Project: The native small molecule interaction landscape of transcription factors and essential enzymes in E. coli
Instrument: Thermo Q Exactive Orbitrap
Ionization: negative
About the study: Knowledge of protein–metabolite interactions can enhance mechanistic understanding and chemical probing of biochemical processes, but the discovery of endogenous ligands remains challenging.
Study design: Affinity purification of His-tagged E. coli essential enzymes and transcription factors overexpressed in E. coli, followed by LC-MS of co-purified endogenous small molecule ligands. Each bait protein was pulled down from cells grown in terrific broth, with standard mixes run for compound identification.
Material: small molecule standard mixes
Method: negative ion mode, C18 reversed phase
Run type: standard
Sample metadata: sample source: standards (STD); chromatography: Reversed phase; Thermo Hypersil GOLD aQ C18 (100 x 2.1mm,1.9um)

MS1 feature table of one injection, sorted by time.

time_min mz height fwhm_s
7.19 552.864 7.4e4 40
7.19 460.884 7.1e4 14
7.19 749.800 7.1e4 11
7.19 271.227 6.3e4 12
7.19 428.915 5.7e4 11
7.23 481.426 1.0e5 20
7.23 473.280 8.1e4 28
7.23 646.855 6.9e4 16
7.24 427.233 9.8e4 62
7.24 804.754 8.1e4 8
7.24 453.270 7.3e4 7
7.24 596.837 6.8e4 9
7.24 560.830 5.5e4 10
7.26 457.276 9.7e4 33
7.26 598.815 8.4e4 18
7.26 225.112 8.0e4 24
7.26 565.519 7.9e4 12
7.27 652.813 6.2e4 12
7.29 525.309 1.0e5 44
7.29 521.260 6.6e4 17
7.29 278.933 6.5e4 32
7.29 283.155 5.9e4 7
7.30 460.329 7.4e4 19
7.30 294.953 6.4e4 9
7.30 778.810 6.4e4 8
7.32 442.945 8.4e4 13
7.32 509.493 7.6e4 6
7.32 186.972 7.4e4 61
7.32 276.961 6.6e4 12
7.32 541.288 6.1e4 19
7.32 227.165 5.6e4 10
7.34 433.317 8.4e4 52
7.34 656.814 7.3e4 22
7.34 392.914 6.6e4 14
7.34 524.868 6.2e4 13
7.34 526.909 5.7e4 7
7.35 572.867 9.9e4 88
7.35 563.504 7.6e4 16
7.35 802.806 7.3e4 18
7.35 490.828 6.6e4 14
7.35 523.276 6.6e4 29
7.35 684.827 6.3e4 13
7.35 492.857 6.3e4 17
7.35 284.995 6.0e4 10
7.37 199.097 7.2e4 19
7.39 508.873 7.3e4 11
7.39 211.133 6.4e4 15
7.39 831.543 5.9e4 9
7.40 460.902 1.0e5 101
7.40 818.786 8.9e4 13
7.40 551.869 7.3e4 17
7.43 430.892 7.5e4 25
7.43 551.306 6.8e4 13
7.43 432.908 5.9e4 10
7.45 635.817 8.1e4 18
7.45 396.903 7.2e4 15
7.47 308.926 1.0e5 227
7.47 408.864 7.1e4 17
7.47 306.085 6.1e4 17
7.48 573.849 9.1e4 59
7.48 227.128 7.5e4 32
7.48 257.103 6.6e4 14
7.48 275.150 6.4e4 28
7.48 509.457 6.2e4 9
7.50 250.919 6.0e4 9
7.51 539.325 8.6e4 25
7.51 463.255 6.6e4 9
7.53 589.827 7.5e4 18
7.53 309.174 6.3e4 11
7.55 227.966 7.2e4 16
7.55 477.234 7.2e4 7
7.55 804.806 7.1e4 8
7.55 423.420 6.7e4 16
7.55 417.213 6.5e4 9
7.56 411.347 1.1e5 50
7.56 536.833 7.4e4 15
7.56 700.804 7.1e4 12
7.56 355.176 5.5e4 11
7.58 202.989 8.1e4 30
7.58 299.186 6.5e4 14
7.59 283.155 6.8e4 18
7.59 538.848 6.5e4 16
7.59 301.165 6.2e4 5
7.59 397.107 5.9e4 6
7.61 635.561 1.1e5 24
7.61 603.863 7.1e4 5
7.61 185.154 6.6e4 11
7.62 476.879 1.1e5 145
7.64 389.218 7.8e4 37
7.64 290.963 7.6e4 42
7.64 428.915 6.7e4 17
7.64 276.961 6.0e4 8
7.66 474.865 8.4e4 13
7.66 257.239 7.2e4 18
7.66 617.841 6.7e4 17
7.67 553.287 8.4e4 46
7.67 459.874 7.9e4 17
7.67 523.472 6.7e4 11
7.69 523.276 6.6e4 7
7.69 392.927 6.2e4 8
7.69 278.950 5.6e4 4
7.70 394.102 7.5e4 23
7.70 225.112 6.7e4 14
7.70 567.846 6.5e4 7
7.72 880.755 6.4e4 12
7.72 224.938 5.9e4 6
7.74 460.884 7.4e4 17
7.74 646.856 7.3e4 60
7.74 754.572 6.8e4 12
7.74 749.799 6.4e4 5
7.74 674.847 5.9e4 9
7.75 831.541 8.5e4 64
7.75 489.900 8.3e4 80
7.75 522.852 7.7e4 19
7.75 720.840 7.3e4 12
7.75 227.128 7.2e4 33
7.75 717.566 7.2e4 7
7.75 804.806 6.7e4 7
7.75 503.917 6.7e4 13
7.75 284.995 6.3e4 9
7.77 168.962 1.0e5 103
7.77 404.931 8.8e4 33
7.77 598.816 6.8e4 13
7.77 392.914 6.6e4 7
7.77 551.540 6.5e4 5
7.79 589.827 9.0e4 23
7.79 541.288 7.4e4 7
7.79 441.288 7.2e4 30
7.79 266.151 6.4e4 14
7.80 555.268 8.9e4 26
7.80 433.244 7.5e4 48
7.80 688.580 6.8e4 12
7.80 417.213 6.5e4 8
7.82 777.538 6.7e4 11
7.83 523.330 9.0e4 19
7.83 765.577 9.0e4 40
7.83 623.561 8.6e4 16
7.83 396.903 7.1e4 16
7.83 406.929 7.1e4 15
7.83 473.281 6.4e4 12
7.85 283.155 6.4e4 5
7.86 736.817 6.9e4 20
7.90 278.950 7.2e4 11
7.91 439.379 1.0e5 25
7.91 619.566 8.2e4 12
7.91 436.899 6.7e4 15
7.93 359.171 8.3e4 51
7.93 788.828 6.6e4 15
7.93 866.776 6.5e4 8
7.93 508.874 6.1e4 22
7.94 376.957 8.3e4 18
7.94 227.966 8.1e4 17
7.94 751.797 7.0e4 6
7.96 544.893 8.6e4 28
7.96 340.953 7.3e4 6
7.96 674.847 7.1e4 11
7.96 299.186 5.9e4 26
7.96 551.869 5.9e4 11
7.98 211.133 6.8e4 9
7.99 290.940 1.2e5 8
7.99 240.919 9.4e4 107
7.99 275.150 7.3e4 24
7.99 284.995 7.2e4 13
7.99 186.972 6.1e4 9
7.99 498.869 5.9e4 7
8.01 278.933 7.6e4 31
8.01 507.281 7.5e4 19
8.01 389.218 7.0e4 7
8.01 767.560 7.0e4 13
8.02 720.839 7.7e4 24
8.02 433.244 7.7e4 22
8.02 477.234 7.3e4 14
8.02 392.914 7.2e4 12
8.02 406.892 6.2e4 6
8.02 700.862 5.8e4 11
8.06 677.608 7.3e4 16
8.06 185.154 5.8e4 8
8.07 765.577 1.0e5 78
8.07 394.884 8.0e4 45
8.07 404.931 7.5e4 26
8.07 283.155 6.7e4 8
8.07 357.925 6.2e4 9
8.07 311.222 6.2e4 9
8.09 265.941 8.0e4 38
8.09 730.820 7.4e4 52
8.12 439.379 9.6e4 32
8.12 567.845 6.6e4 8
8.12 733.821 6.2e4 9
8.12 391.901 5.9e4 9
8.14 463.255 7.1e4 38
8.14 278.147 6.2e4 16
8.15 191.945 7.7e4 41
8.15 674.847 7.7e4 11
8.15 790.633 6.2e4 8
8.17 238.921 1.1e5 132
8.17 460.871 1.0e5 54
8.17 185.117 6.1e4 10
8.18 848.798 9.0e4 33
8.18 640.835 8.3e4 57
8.18 348.924 7.7e4 35
8.20 830.544 8.8e4 37
8.22 474.865 7.5e4 13
8.22 702.541 7.1e4 19
8.22 278.950 6.2e4 11
8.23 538.890 9.3e4 52
8.23 656.813 9.0e4 11
8.25 185.081 8.1e4 78
8.25 460.884 7.1e4 18
8.25 283.155 6.8e4 9
8.25 239.092 6.7e4 9
8.25 276.961 6.3e4 13
8.26 601.863 7.9e4 24
8.26 834.762 7.7e4 13
8.26 234.971 7.4e4 8
8.26 560.872 6.4e4 4
8.28 506.911 6.8e4 5
8.31 508.874 8.5e4 20
8.31 392.927 7.3e4 33
8.34 792.556 8.8e4 14
8.34 767.560 8.3e4 14
8.34 829.575 7.4e4 5
8.36 437.436 8.2e4 24
8.38 754.571 1.0e5 111
8.38 788.828 8.4e4 29
8.38 820.784 8.4e4 12
8.41 710.819 8.0e4 23
8.41 736.817 7.5e4 20
8.42 389.218 8.0e4 14
8.42 735.820 7.7e4 11
8.42 391.937 7.5e4 34
8.44 375.202 9.3e4 126
8.44 255.124 7.7e4 11
8.44 211.133 6.7e4 24
8.46 584.885 7.5e4 27
8.46 158.924 7.1e4 9
8.47 442.896 1.1e5 24
8.47 842.576 9.0e4 36
8.47 523.275 7.8e4 21
8.47 185.081 7.3e4 6
8.49 830.542 7.0e4 12
8.50 526.859 1.1e5 157
8.50 732.588 1.0e5 33
8.50 619.839 7.3e4 15
8.52 601.863 9.1e4 19
8.52 506.911 8.7e4 17
8.52 331.022 8.3e4 24
8.52 810.585 8.1e4 29
8.52 588.845 7.7e4 9
8.53 376.957 9.7e4 68
8.53 777.538 8.4e4 45
8.53 234.971 7.8e4 9
8.53 357.925 7.3e4 19
8.53 290.963 7.0e4 10
8.55 408.864 8.1e4 10
8.57 275.150 8.1e4 41
8.58 306.085 8.6e4 88
8.60 846.561 1.0e5 104
8.60 720.837 8.8e4 8
8.60 736.816 8.3e4 40
8.60 211.133 7.4e4 7
8.60 284.995 7.1e4 19
8.61 763.572 1.1e5 7
8.61 276.961 8.2e4 14
8.61 913.618 7.1e4 10
8.61 497.278 6.8e4 10
8.61 749.799 6.6e4 8
8.61 800.805 6.5e4 4
8.63 702.541 8.3e4 48
8.63 551.904 8.0e4 7
8.63 766.773 7.9e4 16
8.63 674.847 7.8e4 9
8.65 591.462 1.1e5 9
8.66 433.244 7.5e4 24
8.68 391.936 7.7e4 20
8.68 507.281 7.6e4 14
8.68 879.623 6.7e4 10
8.69 397.107 8.9e4 58
8.71 700.861 8.2e4 32
8.73 444.943 7.8e4 26
8.73 283.155 7.5e4 9
8.73 866.776 7.5e4 10
8.73 225.112 7.4e4 10
8.73 749.799 7.3e4 7
8.73 321.904 7.1e4 7
8.73 429.212 6.7e4 9
8.74 605.587 8.9e4 13
8.74 323.978 6.7e4 10
8.76 571.497 1.2e5 6
8.76 544.894 8.2e4 7
8.76 174.991 7.9e4 10
8.77 640.835 9.1e4 44
8.77 331.022 6.8e4 8
8.77 850.797 6.2e4 7
8.79 292.948 1.0e5 163
8.79 788.827 8.5e4 7
8.79 720.838 8.4e4 31
8.80 717.597 1.1e5 88
8.80 688.580 6.7e4 22
8.82 421.208 9.4e4 146
8.82 710.820 8.1e4 5
8.82 389.218 7.0e4 10
8.84 489.270 1.1e5 136
8.84 590.826 1.1e5 40
8.84 315.144 9.5e4 173
8.84 460.901 9.1e4 18
8.84 506.911 8.3e4 21
8.84 417.212 6.7e4 11
8.84 503.863 6.3e4 9
8.85 397.107 8.9e4 11
8.85 568.841 7.8e4 12
8.85 590.877 6.4e4 11
8.87 846.798 8.8e4 29
8.87 301.165 8.1e4 4
8.87 574.899 7.8e4 55
8.87 674.847 6.5e4 9
8.88 646.855 9.7e4 11
8.88 284.995 8.9e4 40
8.88 832.818 8.0e4 10
8.88 323.978 7.5e4 17
8.88 168.962 6.7e4 9
8.90 635.818 7.5e4 5
8.91 608.877 8.6e4 10
8.91 913.617 8.4e4 27
8.91 299.186 7.9e4 10
8.91 521.893 7.1e4 6
8.96 539.271 9.8e4 57
8.96 459.924 8.4e4 16
8.96 432.909 7.1e4 9
8.98 732.587 9.7e4 39
8.98 786.827 8.2e4 65
8.98 185.081 6.7e4 7
8.98 227.128 6.4e4 16
8.99 259.118 9.1e4 145
8.99 174.991 7.8e4 4
8.99 375.293 7.6e4 10
8.99 346.998 6.5e4 9
9.01 729.607 1.0e5 52
9.03 155.070 9.4e4 178
9.03 829.542 9.0e4 11
9.03 582.856 8.9e4 7
9.03 473.279 8.1e4 10
9.03 925.630 8.0e4 10
9.03 834.762 7.8e4 9
9.03 230.019 6.9e4 13
9.03 541.892 6.7e4 5
9.03 880.755 6.7e4 9
9.04 551.904 7.6e4 15
9.04 552.901 7.5e4 13
9.04 589.828 6.4e4 11
9.04 346.002 5.8e4 7
9.06 321.904 7.5e4 12
9.06 162.979 6.1e4 6
9.06 479.250 6.1e4 9
9.07 346.927 9.1e4 6
9.07 408.907 7.8e4 7
9.07 391.936 7.6e4 10
9.07 548.905 7.4e4 14
9.07 507.477 6.5e4 7
9.10 634.622 8.7e4 20
9.10 717.842 7.2e4 10
9.10 309.174 6.3e4 7
9.12 777.538 1.0e5 18
9.12 572.866 9.9e4 55
9.14 436.899 8.0e4 13
9.14 492.898 7.3e4 10
9.15 862.776 9.0e4 16
9.15 668.849 7.7e4 9
9.17 173.994 7.5e4 5
9.18 477.234 6.7e4 12
9.20 850.578 8.6e4 61
9.21 674.846 7.6e4 7
9.21 279.163 7.2e4 23
9.23 832.764 6.4e4 12
9.25 202.989 1.1e5 110
9.25 866.776 8.0e4 14
9.25 552.901 7.1e4 9
9.26 506.912 7.8e4 22
9.26 417.212 6.3e4 6
9.28 666.828 8.6e4 35
9.28 790.632 7.8e4 22
9.28 389.217 7.4e4 5
9.29 810.585 1.0e5 65
9.29 191.945 9.0e4 48
9.29 359.171 8.4e4 13
9.29 194.981 8.1e4 9
9.29 507.477 7.4e4 6
9.29 459.924 7.1e4 10
9.29 686.601 6.8e4 9
9.29 616.894 6.7e4 8
9.29 346.998 6.6e4 8
9.31 555.870 1.0e5 13
9.31 788.826 8.8e4 11
9.31 271.103 7.4e4 14
9.33 372.958 8.4e4 28
9.33 748.850 7.5e4 13
9.33 271.016 7.4e4 19
9.33 275.150 7.1e4 10
9.34 636.868 9.1e4 37
9.34 444.943 7.8e4 13
9.34 820.783 7.6e4 13
